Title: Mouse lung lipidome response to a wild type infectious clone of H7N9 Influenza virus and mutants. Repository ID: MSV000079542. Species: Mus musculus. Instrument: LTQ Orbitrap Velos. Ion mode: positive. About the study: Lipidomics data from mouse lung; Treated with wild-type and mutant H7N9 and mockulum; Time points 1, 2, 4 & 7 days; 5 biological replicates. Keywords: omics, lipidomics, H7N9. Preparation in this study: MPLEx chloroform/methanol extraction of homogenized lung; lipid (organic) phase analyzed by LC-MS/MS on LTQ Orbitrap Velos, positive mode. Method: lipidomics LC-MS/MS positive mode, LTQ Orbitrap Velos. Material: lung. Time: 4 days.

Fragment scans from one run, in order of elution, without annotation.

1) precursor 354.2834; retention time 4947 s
103.0482	100
175.0282	69
337.1810	30
336.1132	7
175.8246	1
119.0344	1

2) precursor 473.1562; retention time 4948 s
195.0349	100
237.0816	37
116.9676	24
417.2169	19
103.0751	19
361.1559	12
296.9403	10
255.1185	8
267.1206	8
123.0405	7
281.1331	6
181.0828	5
209.0768	5
399.1942	5
313.1554	5
100.1124	5
167.1540	5
217.0172	4
104.0783	4
305.0897	4
325.1638	4
193.0845	3

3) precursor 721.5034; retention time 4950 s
184.0723	100
185.0762	16
100.1120	6
467.7258	3
652.0165	3
125.0150	3
311.6636	3
101.0471	3
137.0570	3
331.2655	3
128.1407	3

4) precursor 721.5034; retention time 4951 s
703.7628	100
661.5278	61
702.7506	33
184.0595	30
623.6492	28
663.5450	27
597.6473	27
685.5746	18
633.7072	18
591.3299	17
647.5574	16
578.6472	15
547.4095	14
659.9260	13
704.7450	13
603.7906	12
573.5645	12
533.4290	12
486.2131	12
517.1942	12
589.5134	11
689.3965	11

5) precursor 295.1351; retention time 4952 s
236.9841	100
277.1583	87
207.0395	31
235.1698	23
259.2165	11
149.1905	9
253.1426	9
179.1886	8
277.9973	7
221.0864	7
123.1472	6
159.1190	5
249.2267	5
157.0449	5
267.2634	5
263.2780	4
225.0504	4
231.1857	4
219.2099	4
211.1272	4
177.0838	4
137.0062	4

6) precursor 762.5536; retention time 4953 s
663.5526	100
184.0406	34
607.4531	10
744.7568	6
577.6245	4
744.0411	3
664.5890	3
702.6478	3
621.6620	2
745.7574	2
184.9699	2
632.3994	1
506.2919	1
719.6129	1
699.6361	1
688.5859	1
726.7812	1

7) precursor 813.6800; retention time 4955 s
183.9642	100
795.6306	42
628.5980	27
753.5912	7
754.7600	7
755.6837	5
751.6058	3
728.6831	3
796.6458	3
630.8027	3
673.6230	3
771.7244	2
726.6202	2
619.0930	2
629.4209	2
627.6410	2
739.5931	2
777.6055	2
756.6157	2
715.6316	2
605.6503	1
207.9653	1

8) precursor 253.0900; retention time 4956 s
168.9832	100
108.9261	47
211.0297	25
132.9623	17
126.9365	13
195.0349	7
100.1117	6
116.9677	5
150.9729	4
235.1658	4
217.1577	3
109.1006	3
179.0671	3
195.0994	3
137.0954	2
95.0851	2
235.2029	2
123.0798	2
150.9548	2
211.1514	2
149.1320	2
197.1154	2

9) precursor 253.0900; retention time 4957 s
210.9901	100
235.1805	61
195.0920	19
193.0175	13
217.2073	11
207.2281	8
168.9928	8
197.1738	4
236.2571	4
151.1503	4
211.8278	4
137.1283	3
225.2343	3
123.0692	3
175.0713	3
177.0825	3
179.1519	3
155.1860	2
111.1286	2
209.2404	2
165.1595	2
125.1475	2

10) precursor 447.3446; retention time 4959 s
289.0553	100
141.0552	64
307.1442	35
85.1074	18
99.0835	13
148.9464	6
431.2064	2
167.0415	1
289.8709	1

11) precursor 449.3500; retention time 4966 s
149.0222	100
123.1163	74
150.0261	65
95.0853	64
109.1009	64
361.3026	53
431.3447	49
137.1318	48
431.4216	44
389.3508	41
389.2215	40
387.3215	39
391.3416	39
361.9897	34
154.8484	31
264.8030	30
438.2361	30
440.7168	30
227.8221	30
180.1425	29
224.0053	28

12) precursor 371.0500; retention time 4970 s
195.0350	100
116.9676	14
329.0062	11
310.9957	9
268.9486	8
371.0529	5
353.0420	4
159.0142	3
355.0684	2
192.8964	2
285.0082	2
118.9832	2
161.0300	2
106.0859	2
295.0004	1
252.9541	1
237.0817	1

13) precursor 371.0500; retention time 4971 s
355.0675	100
328.9731	69
259.1498	43
353.2507	26
195.0127	17
128.9833	15
147.0118	15
241.1367	15
311.1628	10
283.1391	7
268.3112	6
294.9653	5
255.1330	4
354.2447	4
325.3240	4
313.1003	3
297.1693	3
269.0793	3
223.1681	3
111.0512	3
203.0641	2
310.3185	2

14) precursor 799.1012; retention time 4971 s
184.0725	100
429.0630	51
146.9813	25
739.5510	21
123.0408	11
100.1116	10
427.0580	9
314.9233	9
298.0073	7
563.6295	7
680.1250	7
478.9742	7
393.3336	7
329.1551	7
294.8531	6
330.6927	6
570.3729	6
96.9814	6
271.7221	6
319.7559	6

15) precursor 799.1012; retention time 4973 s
739.5723	100
781.8265	62
740.7330	49
780.7506	45
755.7241	18
605.3005	17
184.0232	16
711.8379	15
657.6216	12
429.1715	12
525.5139	12
741.8527	11
427.2312	10
713.9717	9
782.8094	8
539.6542	8
538.5958	8
763.4607	8
553.4628	8
737.8724	8
604.4841	8
411.1115	7

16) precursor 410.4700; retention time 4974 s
392.3251	100
216.9898	73
393.3225	53
350.2978	37
311.1912	17
374.4031	17
352.3750	16
351.1765	16
369.2535	14
365.4192	12
375.3260	10
347.3212	10
353.3831	9
164.1537	8
280.1752	7
278.2755	7
323.3359	6
308.3022	6
335.3796	6
322.3170	6
123.0959	6
141.0898	6

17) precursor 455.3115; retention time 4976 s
437.3123	100
395.2653	52
438.3889	39
397.1442	34
325.1581	33
329.2078	23
315.1999	21
399.2528	19
267.0973	17
323.2125	16
367.2339	16
381.2147	16
436.3740	15
409.3349	15
295.1744	14
412.9688	14
410.4240	13
123.0510	12
209.0165	12
307.1969	11
311.2182	11
383.2361	10

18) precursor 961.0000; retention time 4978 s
943.8192	100
925.7931	50
942.7689	30
902.8145	21
756.6545	21
944.4357	14
757.4327	11
901.6847	9
900.8121	9
916.2312	9
875.7528	9
879.7345	8
856.8861	8
724.6726	6
718.5607	6
772.8400	6
783.3790	6
697.4529	5
832.2271	5
938.0166	5
872.6865	5
627.5056	5

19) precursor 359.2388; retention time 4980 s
341.2436	100
342.2589	70
299.1538	44
317.2414	37
271.1108	34
285.1419	19
123.1131	17
301.2299	17
255.1314	17
313.2152	17
237.1844	15
211.0346	13
261.1381	12
165.2018	12
239.1331	12
303.1722	11
324.1953	11
249.1299	11
314.3274	11
197.2037	10
297.1879	9
253.1034	9

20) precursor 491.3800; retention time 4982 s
473.3833	100
431.3362	32
433.4451	17
455.3899	13
474.3223	13
403.2175	12
483.0361	11
392.3649	10
435.2118	9
449.7970	9
417.2785	9
446.4687	9
429.5063	8
391.3722	6
333.0395	6
389.3880	6
377.3071	5
329.2178	5
432.5113	5
472.4264	5
373.2666	5
419.3181	5

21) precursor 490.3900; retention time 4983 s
472.4329	100
391.3418	99
473.4279	69
445.4026	55
455.2931	40
430.2615	35
432.3058	23
450.1403	18
402.2571	15
427.2661	13
433.3685	12
416.1924	11
471.7323	11
404.4558	11
377.2107	10
429.2150	10
100.1396	9
123.0665	9
439.2773	8
255.1711	8
454.1266	8
482.0708	8

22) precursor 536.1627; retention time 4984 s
299.0606	100
281.0500	76
149.0442	58
415.0350	41
344.9751	24
359.0273	16
167.0546	13
221.0836	12
223.0624	10
341.0166	10
417.8555	9
476.8700	8
326.9645	7
239.0941	7
225.0419	5
100.1119	4
147.0650	4
355.0690	3
358.8423	2
320.9195	2
297.0807	2
503.1034	1

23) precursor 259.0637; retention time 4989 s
241.0842	100
217.1248	90
242.1946	43
199.1773	42
156.9247	21
203.2555	17
213.1765	10
231.2297	10
175.1512	9
202.1664	8
140.1256	7
216.0364	7
128.9719	6
218.0510	6
148.9982	6
200.0707	5
159.0997	5
163.0223	5
189.0277	5
195.1587	5
224.2749	4
185.0304	4

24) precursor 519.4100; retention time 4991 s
501.3394	100
459.2194	29
461.2577	20
445.3175	19
502.3727	14
473.7600	13
483.4268	11
313.1153	11
387.2983	11
253.2208	9
420.3399	8
431.4674	8
443.2886	7
503.0821	7
283.1383	7
325.1417	6
371.3044	6
311.1908	6
474.6600	6
255.1075	5
477.2833	5
419.5004	5

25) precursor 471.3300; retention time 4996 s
453.3650	100
454.3683	47
271.2759	44
411.2422	41
397.3343	31
341.3375	31
339.2388	29
270.2751	27
331.2493	27
413.2550	25
209.0903	24
435.3912	24
383.2405	24
330.3282	22
281.1977	19
237.0769	18
283.2165	18
353.1799	16
265.1665	16
311.2455	15
235.1139	15
355.3274	14

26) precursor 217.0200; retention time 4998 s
199.1595	100
157.0665	85
173.1507	58
176.0524	53
154.9859	50
158.0590	32
175.1373	26
185.1000	15
161.1155	14
147.0707	12
128.9436	9
115.0439	8
155.9222	8
183.1568	7
133.1091	6
148.1693	5
189.0271	5
142.9912	5
174.1085	4
117.0457	4
114.0013	3
160.0287	3

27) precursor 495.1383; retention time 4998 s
259.0635	100
439.2010	29
383.1386	15
327.0759	3
217.0171	2
100.1116	1

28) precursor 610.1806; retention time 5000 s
355.0682	100
285.0084	29
221.0833	28
299.0606	20
281.0500	17
149.0441	16
239.0937	12
283.2616	11
400.9832	10
415.0345	9
418.9944	7
344.9747	5
266.9977	4
167.0547	4
225.0422	4
100.1118	2
255.2308	2
268.9774	2
311.2930	2
489.0516	2
326.9655	1
373.0795	1

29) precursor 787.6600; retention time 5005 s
184.0224	100
769.8044	44
727.5553	17
769.1716	11
729.6633	9
728.5509	7
725.6127	5
770.7501	5
699.7645	4
744.7706	4
185.1046	4
657.4125	4
559.5141	4
688.7339	3
702.3477	3
711.6670	3
531.4829	3
545.6705	3
713.5536	3
751.7191	3
743.7642	3
465.4045	3

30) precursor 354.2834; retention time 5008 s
103.0629	100
175.0927	69
337.2636	27
335.2926	2
337.8830	1
294.2602	1

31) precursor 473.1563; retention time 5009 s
195.0350	100
237.0819	42
116.9676	16
103.0751	15
417.2173	12
361.1555	9
296.9397	9
267.1197	8
255.1189	7
123.0413	7
341.1573	5
197.0764	4
100.1114	4
193.0810	3
325.1610	3
134.9766	3
281.1313	3
386.8465	2
113.1304	2
128.9286	2
248.9451	2
144.0760	2

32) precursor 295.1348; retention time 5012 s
237.0410	100
277.2039	79
207.0098	27
235.0934	14
259.2706	10
278.1613	8
267.1381	8
149.0471	8
221.1964	7
253.1607	6
123.0608	6
151.0724	5
159.1318	5
239.2716	5
157.1136	4
249.1839	4
139.1336	4
179.1397	4
137.0765	4
181.1505	3
177.1953	3
195.1503	3

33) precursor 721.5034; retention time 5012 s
184.0723	100
185.0761	11
100.1117	4
373.7076	4
255.1204	4
181.0828	3
439.7796	3
660.7565	3
316.1127	3
92.9208	3
441.2483	3
338.2379	3
495.4963	2

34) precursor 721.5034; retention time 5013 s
703.6588	100
661.4724	85
702.9794	54
183.9618	36
633.5490	30
663.4946	25
591.4308	25
533.4155	23
645.5558	22
647.4231	21
623.5426	20
593.5436	18
595.5254	17
485.3580	17
575.5110	17
677.5348	16
578.6246	16
547.4429	16
704.6345	16
589.3047	15
239.0281	14
469.4332	14

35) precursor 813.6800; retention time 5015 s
184.0213	100
795.8048	34
628.6124	22
753.7311	9
754.7477	7
755.7123	6
728.5994	6
796.7585	4
794.8062	4
627.7866	3
756.7650	2
725.7371	2
769.5454	2
673.6034	2
184.9975	2
726.7561	2
739.8656	2
393.1876	2
619.2393	2
697.6456	2
752.9138	1
576.9875	1

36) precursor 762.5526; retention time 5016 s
663.4441	100
183.9478	31
607.4396	8
744.6813	8
745.7455	4
577.5922	3
664.2959	2
621.5881	2
184.9826	2
743.8715	2
703.6254	2
702.0298	2
704.7073	2
674.5356	1
717.8312	1
431.0658	1
719.6276	1
702.7219	1

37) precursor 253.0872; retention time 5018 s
168.9831	100
108.9261	72
132.9623	24
211.0297	21
126.9365	16
116.9675	9
100.1117	8
179.0672	6
195.0352	6
150.9727	5
217.1576	5
195.0993	5
109.1008	5
95.0853	4
149.1318	4
235.1650	3
211.1521	3
123.0800	3
123.1168	3
235.1454	3
137.0955	3
177.1262	3

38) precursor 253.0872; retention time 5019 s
211.0290	100
235.1542	67
195.1263	19
193.1211	16
217.1356	9
168.9593	9
207.1687	8
177.0810	5
175.1841	5
210.1632	4
197.1420	4
137.1237	4
236.1340	4
155.1507	3
127.0368	3
141.0811	3
179.1468	3
225.1451	3
135.1047	3
139.1228	2
113.1210	2
100.0682	2

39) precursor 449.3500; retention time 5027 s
150.0260	100
149.0232	97
109.1008	72
361.3046	70
100.1115	64
431.3198	61
95.0853	45
111.1160	42
366.8874	39
387.1375	39
195.0295	38
392.3690	37
193.0811	37
266.9561	36
311.0703	36
151.0269	36
198.9315	36
417.2361	35
181.8251	34
282.0269	33
389.2458	32
143.9503	32

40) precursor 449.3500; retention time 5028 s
290.2109	100
291.1505	99
431.4099	91
141.0718	68
142.0833	59
289.2786	52
309.1910	41
389.3075	31
308.3018	30
99.0540	22
143.0911	21
391.3898	12
100.1078	12
433.1894	12
432.4813	11
307.1944	11
361.2822	10
413.4783	10
403.4552	9
375.3481	6
390.4302	6
149.0264	5

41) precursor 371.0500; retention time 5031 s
355.0234	100
328.9861	59
259.1456	46
353.0463	35
241.0969	16
128.9910	13
194.9948	12
147.0650	12
311.0634	9
294.9554	8
283.0858	7
268.3205	5
255.1033	5
325.3386	4
313.0558	4
335.2449	3
269.1147	3
310.2372	3
309.3062	3
181.0955	3
209.1562	3
297.2701	2

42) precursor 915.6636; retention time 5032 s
469.3383	100
897.8729	17
897.1207	8
855.7887	7
856.9890	5
880.0341	4
898.7568	3
483.4972	3
830.6667	3
841.5709	3
669.5378	2
754.6350	2
799.5801	2
854.9429	2
857.9302	2
659.5758	1
853.7559	1
833.9435	1
721.1313	1
519.3866	1
883.1179	1
601.5399	1

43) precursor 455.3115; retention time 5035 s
437.3315	100
438.3857	51
395.2651	51
329.2470	36
325.2126	28
315.2761	24
419.2829	23
367.2233	22
381.2759	21
397.2433	19
410.3563	15
267.1568	15
281.2448	14
323.2465	13
409.4050	13
341.3033	11
209.1310	11
399.2135	11
265.1562	9
423.3982	8
255.1296	8
295.1836	8

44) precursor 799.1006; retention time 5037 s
739.6631	100
781.7672	69
740.5690	47
780.7068	42
755.6398	23
604.9883	16
184.0838	15
669.5729	11
658.6405	10
741.1727	9
657.8511	9
553.1989	9
741.8774	9
756.6534	9
763.7080	9
479.3812	8
571.6324	7
765.7360	7
683.5353	7
754.8818	7
603.3042	7
762.7869	7

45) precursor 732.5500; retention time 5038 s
183.9717	100
714.6931	14
715.6489	7
591.5984	7
672.6660	5
674.4294	3
713.8325	3
670.7158	2
675.3551	2
476.3275	2
697.6398	2
688.8129	1
696.7219	1
686.7344	1
644.6712	1
618.4929	1
496.3802	1
658.6322	1
647.4825	1
293.2876	1

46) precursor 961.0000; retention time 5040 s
943.9718	100
925.9259	40
942.9326	37
902.9567	26
756.8225	18
900.7738	16
660.8046	9
901.7837	8
759.8506	8
699.6293	8
916.1154	7
561.7684	6
932.9155	6
687.6867	6
828.3839	6
798.7014	5
784.9156	5
904.1788	5
898.0417	4
698.4613	4
816.7278	4
606.6196	4

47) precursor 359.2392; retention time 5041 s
341.1786	100
342.3072	57
299.0960	56
317.0391	24
314.2220	23
323.3277	19
324.1940	17
137.0493	17
123.0439	16
301.1773	15
271.1070	15
208.2043	13
211.1587	13
303.2330	13
219.0736	12
313.1882	12
196.9888	11
247.2707	10
237.0859	10
255.0808	10
109.0498	8
163.1060	8

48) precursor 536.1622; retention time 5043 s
299.0604	100
281.0499	73
149.0442	56
415.0349	45
344.9747	23
359.0268	15
167.0546	13
221.0832	12
476.8689	10
341.0166	10
223.0622	10
417.8562	9
239.0937	7
326.9647	6
225.0414	5
147.0649	5
100.1117	4
358.8428	3
320.9172	2
355.0693	2
322.9136	2
302.9074	2

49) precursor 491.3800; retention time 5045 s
473.3160	100
431.2744	43
403.2983	20
474.2580	20
417.2249	16
483.0089	15
449.7728	15
435.1201	13
433.2695	13
455.1785	13
391.3267	9
392.3362	9
446.3847	9
447.4159	7
333.2334	7
329.1786	6
445.4632	6
429.4142	6
195.0331	6
319.2442	5
361.2516	5
235.1313	4

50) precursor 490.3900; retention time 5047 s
472.4190	100
391.3130	73
445.2131	69
473.3649	54
430.2697	26
427.2181	23
455.2003	22
471.6702	19
450.0851	17
454.1926	17
432.3659	16
446.4314	12
355.1187	8
402.1957	8
431.3008	8
415.2932	8
360.2492	7
235.1789	7
416.3026	6
433.3775	6
332.3571	6
337.1104	6

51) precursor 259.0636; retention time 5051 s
241.0966	100
216.9538	65
242.0049	46
240.2151	22
199.0613	17
171.1513	12
175.1464	12
231.1321	11
201.1381	11
156.9468	8
198.1691	8
185.1517	8
214.1375	8
203.1417	7
216.1013	7
150.9933	6
189.1592	5
183.1731	5
213.0863	4
166.1125	4
161.0264	4
123.1557	4

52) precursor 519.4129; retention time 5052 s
501.4457	100
459.2525	41
461.2852	36
502.4225	26
313.1254	17
445.3530	17
255.0289	15
387.2111	12
460.1436	12
420.3251	11
483.4756	11
500.5681	10
253.1238	9
371.3495	9
473.6839	8
327.1261	8
419.3984	8
474.3272	8
181.0493	7
443.2229	7
431.3426	7
283.1920	7

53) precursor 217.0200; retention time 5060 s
199.1966	100
173.0457	81
157.0922	75
155.1141	66
175.9866	61
158.0184	25
175.1483	24
159.2033	15
173.9055	13
200.2393	12
129.1392	12
147.1377	11
172.0736	8
185.2380	7
135.1352	6
182.1492	6
109.1317	5
101.1209	5
115.0201	4
121.0897	3
189.2123	3
142.0274	3

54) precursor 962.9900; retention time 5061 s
962.9834	100
944.8944	47
945.9431	44
904.8879	41
927.8073	22
902.7927	18
758.5625	12
489.4770	10
905.6635	10
903.9326	10
888.9331	8
847.0323	7
478.2815	7
328.3320	7
917.7828	7
672.6017	6
856.6841	6
900.8857	6
784.5338	6
920.1310	6
607.5116	6
928.5208	5

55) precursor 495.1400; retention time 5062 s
259.0638	100
439.2011	18
383.1387	5
217.0170	1
100.1118	1

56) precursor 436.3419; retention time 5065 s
391.2657	100
100.0984	27
418.3402	22
419.3680	9
376.2781	5
323.0749	5
417.4571	4
324.0688	4
392.1896	3
377.3775	3
348.1117	3
378.3115	2
325.0319	2
337.2884	2
401.2626	2
322.3386	2
306.3000	1
320.3224	1
400.4719	1
375.3882	1
394.3619	1
362.1369	1

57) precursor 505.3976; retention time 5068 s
487.4436	100
488.3642	34
445.2222	27
447.1053	27
431.2254	14
496.9601	13
469.4597	12
461.4717	10
459.5448	10
486.4984	10
446.1933	9
471.0515	8
389.3067	8
281.2735	8
429.2899	8
311.2400	8
165.1001	7
403.4153	7
379.3943	7
123.1106	7
283.1366	7
423.1967	7

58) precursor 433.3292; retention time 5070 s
98.9838	100
149.0225	38
210.9492	17
208.9519	12
238.9985	3
100.1116	2
123.1163	1
95.0851	1
212.9461	1
197.0776	1
320.9162	1
322.9156	1

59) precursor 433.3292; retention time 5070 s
289.0666	100
275.1293	90
141.0540	65
127.0606	62
320.9139	61
322.9239	35
85.0923	31
293.1768	29
415.3444	26
307.1739	23
148.9272	21
99.0845	15
416.3512	8
208.9559	6
318.9356	6
373.2458	6
211.0950	6
414.4603	5
345.1494	4
322.0197	4
375.2622	3
323.8909	3

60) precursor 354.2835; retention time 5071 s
103.0614	100
175.1021	68
337.2595	27
337.8716	1
119.0381	1
294.1702	1

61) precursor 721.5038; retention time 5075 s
184.0724	100
185.0763	14
181.0816	5
309.1679	3
362.1425	3
119.9445	3
265.9040	3
293.9109	3
659.0726	3
100.1110	3
189.8546	3
348.7229	3
268.8322	3
192.0645	3
170.0961	3

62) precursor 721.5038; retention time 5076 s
703.7058	100
184.0144	58
661.5245	49
702.9136	41
663.5195	28
623.6443	23
677.8666	23
597.5437	23
591.4619	19
469.4435	17
589.3229	16
633.2377	15
704.6942	14
605.6177	14
573.4570	14
533.5062	13
515.4247	13
517.5205	13
575.4839	13
580.5907	13
385.2161	12
578.7058	12

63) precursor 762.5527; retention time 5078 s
663.4490	100
183.9664	32
607.3380	9
744.7234	8
577.5322	4
621.6328	3
664.3916	3
745.7233	3
184.8546	2
702.4648	2
507.1888	2
505.3079	1
703.8395	1
743.7952	1
704.8191	1
717.7725	1
688.2570	1
699.6587	1
700.8447	1
